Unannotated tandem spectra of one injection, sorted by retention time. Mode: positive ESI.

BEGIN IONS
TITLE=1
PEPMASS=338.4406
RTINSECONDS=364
117.092 999
184.001 854
194.103 636
195.790 690
198.847 654
225.066 654
282.282 835
290.230 944
318.085 799
321.302 672
END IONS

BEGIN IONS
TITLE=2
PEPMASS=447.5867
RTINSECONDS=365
111.120 221
246.775 190
267.188 194
353.171 182
367.294 190
399.198 194
403.359 190
430.830 197
445.257 256
445.309 999
END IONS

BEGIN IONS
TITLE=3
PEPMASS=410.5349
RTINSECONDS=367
259.023 340
295.078 288
310.304 999
317.142 311
355.146 281
370.099 370
370.133 370
371.171 451
391.204 407
393.210 318
END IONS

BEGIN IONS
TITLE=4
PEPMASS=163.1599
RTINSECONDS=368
99.060 43
123.970 309
132.067 359
133.073 331
146.095 791
147.083 237
161.102 999
END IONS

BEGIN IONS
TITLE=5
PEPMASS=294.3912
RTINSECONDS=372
97.064 297
107.082 388
135.117 396
157.118 322
160.131 999
161.135 355
214.917 322
219.159 289
277.220 272
278.225 347
END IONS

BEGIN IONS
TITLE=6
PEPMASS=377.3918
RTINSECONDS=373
168.005 38
225.120 55
250.080 38
255.140 38
266.035 60
297.238 999
298.241 188
312.215 40
333.158 42
375.243 65
END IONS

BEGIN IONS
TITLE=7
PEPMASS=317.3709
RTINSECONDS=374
149.127 442
204.826 424
207.156 460
249.115 539
261.215 292
279.208 283
308.101 416
315.115 318
315.220 999
315.260 354
END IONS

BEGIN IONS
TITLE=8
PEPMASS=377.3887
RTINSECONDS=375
164.077 208
178.964 177
232.081 173
245.102 173
266.249 205
297.238 999
298.243 488
347.183 185
366.749 224
375.248 169
END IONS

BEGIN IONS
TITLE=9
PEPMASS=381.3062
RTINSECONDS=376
141.133 767
232.937 732
247.116 999
269.144 606
274.062 660
298.970 732
323.224 678
325.223 642
363.207 606
379.254 820
END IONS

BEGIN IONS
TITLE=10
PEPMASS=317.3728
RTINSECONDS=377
192.980 176
195.169 206
223.074 191
258.793 206
264.897 162
273.127 206
275.075 157
278.219 215
315.108 284
315.224 999
END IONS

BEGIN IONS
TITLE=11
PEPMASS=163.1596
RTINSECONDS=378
91.055 891
105.030 999
119.070 526
131.056 446
131.999 580
144.065 446
145.073 418
146.087 486
161.109 567
END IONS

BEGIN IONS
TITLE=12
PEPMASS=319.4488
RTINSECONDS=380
107.014 347
109.134 288
133.087 677
151.091 313
151.116 305
169.196 474
261.032 296
271.155 415
317.167 296
317.207 999
END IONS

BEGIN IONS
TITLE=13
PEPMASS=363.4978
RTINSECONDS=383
95.028 790
98.986 644
133.084 693
195.118 805
243.106 999
257.073 677
297.194 693
300.872 725
301.238 644
361.240 677
END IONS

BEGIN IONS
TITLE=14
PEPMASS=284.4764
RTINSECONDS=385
100.976 850
123.011 935
137.001 957
145.104 935
165.813 702
203.088 999
243.045 744
247.241 871
267.163 829
268.191 893
END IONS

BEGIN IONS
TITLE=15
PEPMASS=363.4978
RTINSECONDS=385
152.101 379
195.119 999
232.072 666
239.136 494
243.103 402
277.224 356
298.960 574
343.811 390
361.109 448
361.222 402
END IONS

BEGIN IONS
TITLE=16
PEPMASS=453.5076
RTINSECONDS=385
136.921 999
148.120 528
196.079 609
339.153 907
371.154 919
374.161 941
387.165 528
433.097 609
434.262 597
451.121 505
END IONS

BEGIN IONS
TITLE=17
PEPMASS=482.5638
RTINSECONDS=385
107.965 466
163.113 543
176.141 475
239.154 524
242.028 485
283.261 999
309.020 475
325.270 504
352.233 562
440.157 485
END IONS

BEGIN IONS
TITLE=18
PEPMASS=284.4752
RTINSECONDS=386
105.069 866
149.068 733
163.148 633
172.094 633
176.048 583
243.230 999
245.155 733
246.156 849
282.169 683
282.209 633
END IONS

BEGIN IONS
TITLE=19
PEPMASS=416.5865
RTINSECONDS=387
95.084 289
145.106 480
170.828 348
176.844 276
297.278 999
298.280 618
298.698 375
351.149 283
384.651 368
398.681 309
END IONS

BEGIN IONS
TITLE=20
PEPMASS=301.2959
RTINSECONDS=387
133.031 618
171.140 999
212.236 672
223.052 581
223.201 763
231.082 600
245.079 491
299.276 672
END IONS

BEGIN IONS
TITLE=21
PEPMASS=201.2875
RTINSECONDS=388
155.097 999
160.078 960
179.105 922
199.117 769
END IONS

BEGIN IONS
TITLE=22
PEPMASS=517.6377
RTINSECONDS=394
157.096 526
196.118 591
199.123 505
208.051 666
221.140 516
227.128 999
239.996 580
261.237 602
276.145 516
441.176 677
END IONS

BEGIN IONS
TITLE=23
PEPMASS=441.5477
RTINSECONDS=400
91.975 394
93.070 333
109.105 279
129.974 315
209.129 272
266.932 339
315.177 999
351.200 285
352.050 279
353.025 339
END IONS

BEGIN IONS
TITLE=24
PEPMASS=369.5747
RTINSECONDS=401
97.968 823
126.108 979
137.129 823
203.961 999
212.068 921
227.134 921
286.033 842
289.282 881
311.298 842
318.057 901
END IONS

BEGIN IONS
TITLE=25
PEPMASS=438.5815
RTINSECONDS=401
102.067 597
105.072 489
132.104 717
187.148 456
241.743 500
309.272 543
315.177 999
355.276 532
369.055 445
408.749 510
END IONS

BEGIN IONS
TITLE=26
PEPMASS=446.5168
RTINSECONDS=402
97.062 436
340.366 446
356.184 500
362.225 542
383.147 648
414.026 521
435.797 999
443.273 457
444.275 574
444.330 765
END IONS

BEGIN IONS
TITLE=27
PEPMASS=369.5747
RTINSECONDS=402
149.020 591
180.047 459
203.967 459
209.111 551
217.953 418
246.075 448
271.129 510
306.322 448
353.283 448
367.280 999
END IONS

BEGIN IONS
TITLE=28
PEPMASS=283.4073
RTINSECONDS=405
130.999 263
156.986 911
167.135 579
191.173 999
223.201 806
265.247 981
268.227 596
END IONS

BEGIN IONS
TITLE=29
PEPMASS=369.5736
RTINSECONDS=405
144.075 392
177.114 476
229.018 439
247.254 467
267.270 383
324.327 999
339.126 513
345.203 429
351.285 401
367.360 794
END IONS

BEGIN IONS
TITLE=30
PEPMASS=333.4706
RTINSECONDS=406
119.062 781
141.055 781
185.196 651
226.085 999
246.862 760
281.190 825
287.886 673
313.208 781
331.219 999
331.297 738
END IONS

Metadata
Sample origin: Homo sapiens
Mass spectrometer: maXis
Preparation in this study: Moist swabs (50% ethanol), extracted in ethanol-water (1:1); reverse-phase C18 LC, ESI positive, Bruker maXis Impact MS/MS.
Sample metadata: clinical group: healthy; method: electrospray ionization (positive), C18 reverse phase, maXis Impact; extract: ethanol-water (1:1); material: skin swab
Study: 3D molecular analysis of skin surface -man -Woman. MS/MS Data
